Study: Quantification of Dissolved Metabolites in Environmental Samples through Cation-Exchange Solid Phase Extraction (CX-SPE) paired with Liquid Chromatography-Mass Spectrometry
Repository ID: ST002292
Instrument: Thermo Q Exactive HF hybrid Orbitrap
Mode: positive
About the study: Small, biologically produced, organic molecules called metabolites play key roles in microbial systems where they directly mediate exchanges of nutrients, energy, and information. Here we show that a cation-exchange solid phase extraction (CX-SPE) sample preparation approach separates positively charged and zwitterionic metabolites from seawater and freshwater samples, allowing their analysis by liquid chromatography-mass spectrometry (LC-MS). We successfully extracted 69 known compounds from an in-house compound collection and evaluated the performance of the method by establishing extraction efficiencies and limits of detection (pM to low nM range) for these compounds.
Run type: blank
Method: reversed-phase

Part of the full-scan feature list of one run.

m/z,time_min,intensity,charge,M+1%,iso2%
229.068,17.33,2.7e5,-,-,-
233.111,17.34,9.9e4,-,-,-
283.135,17.35,8.1e4,-,-,-
214.180,17.39,1.0e5,-,-,-
172.153,17.44,1.1e5,-,-,-
250.090,17.52,6.4e4,-,-,-
210.113,17.63,6.1e4,-,-,-
455.095,17.73,6.5e4,-,-,-
217.106,17.78,7.4e4,-,-,-
250.178,17.80,1.5e5,-,-,-
97.084,17.86,9.7e4,-,-,-
437.194,17.86,6.2e4,-,-,-
122.097,17.87,3.9e5,-,-,-
395.241,17.89,9.1e4,-,-,-
365.230,17.89,8.6e4,1,23,-
94.066,17.90,4.7e5,-,-,-
392.134,17.92,7.6e4,-,-,-
226.200,17.92,4.0e5,-,-,-
108.081,17.92,2.3e5,1,8,-
146.980,17.92,2.1e5,-,-,-
214.122,17.94,8.3e4,-,-,-
144.982,17.95,4.6e5,-,-,-
437.215,17.95,8.2e4,1,24,-
127.123,17.97,4.8e5,-,-,-
208.119,17.97,4.6e5,-,-,-
208.156,17.97,4.5e5,-,-,-
222.171,17.97,4.5e5,-,-,-
168.150,17.97,4.5e5,-,-,-
219.135,17.97,4.3e5,-,-,-
217.120,17.97,4.3e5,-,-,-
195.160,17.97,3.9e5,-,-,-
101.108,17.97,3.7e5,-,-,-
183.160,17.97,3.6e5,-,-,-
233.151,17.97,3.5e5,-,-,-
98.097,17.97,3.0e5,-,-,-
218.140,17.97,3.0e5,-,-,-
205.145,17.97,2.8e5,-,-,-
235.167,17.97,2.8e5,-,-,-
222.135,17.97,2.7e5,-,-,-
117.102,17.97,2.7e5,-,-,-
170.129,17.97,2.7e5,-,-,-
141.139,17.97,2.7e5,-,-,-
196.156,17.97,2.7e5,-,-,-
209.140,17.97,2.6e5,-,-,-
209.176,17.97,2.4e5,-,-,-
158.129,17.97,2.4e5,-,-,-
196.144,17.97,2.4e5,-,-,-
197.140,17.97,2.4e5,-,-,-
182.129,17.97,2.3e5,-,-,-
247.167,17.97,2.2e5,-,-,-
222.098,17.97,2.2e5,-,-,-
232.156,17.97,2.2e5,-,-,-
223.192,17.97,2.2e5,-,-,-
221.151,17.97,2.1e5,-,-,-
185.140,17.97,2.1e5,-,-,-
184.144,17.97,2.0e5,-,-,-
156.150,17.97,2.0e5,-,-,-
245.151,17.97,2.0e5,-,-,-
224.151,17.97,1.8e5,-,-,-
249.146,17.97,1.8e5,-,-,-
143.118,17.97,1.8e5,-,-,-
246.171,17.97,1.8e5,-,-,-
224.114,17.97,1.8e5,-,-,-
235.130,17.97,1.8e5,-,-,-
203.104,17.97,1.7e5,-,-,-
260.162,17.97,1.6e5,-,-,-
167.118,17.97,1.6e5,-,-,-
233.115,17.97,1.6e5,-,-,-
236.151,17.97,1.5e5,-,-,-
147.079,17.97,1.5e5,-,-,-
259.167,17.97,1.5e5,-,-,-
141.077,17.97,1.4e5,-,-,-
258.147,17.97,1.4e5,-,-,-
277.214,17.97,1.3e5,-,-,-
211.155,17.97,1.2e5,-,-,-
157.134,17.97,1.2e5,-,-,-
230.140,17.97,1.1e5,-,-,-
119.082,17.97,1.1e5,-,-,-
244.131,17.97,9.5e4,-,-,-
256.131,17.97,9.0e4,-,-,-
176.118,17.97,1.5e5,-,-,-
245.115,17.97,9.4e4,-,-,-
137.988,17.99,3.5e5,-,-,-
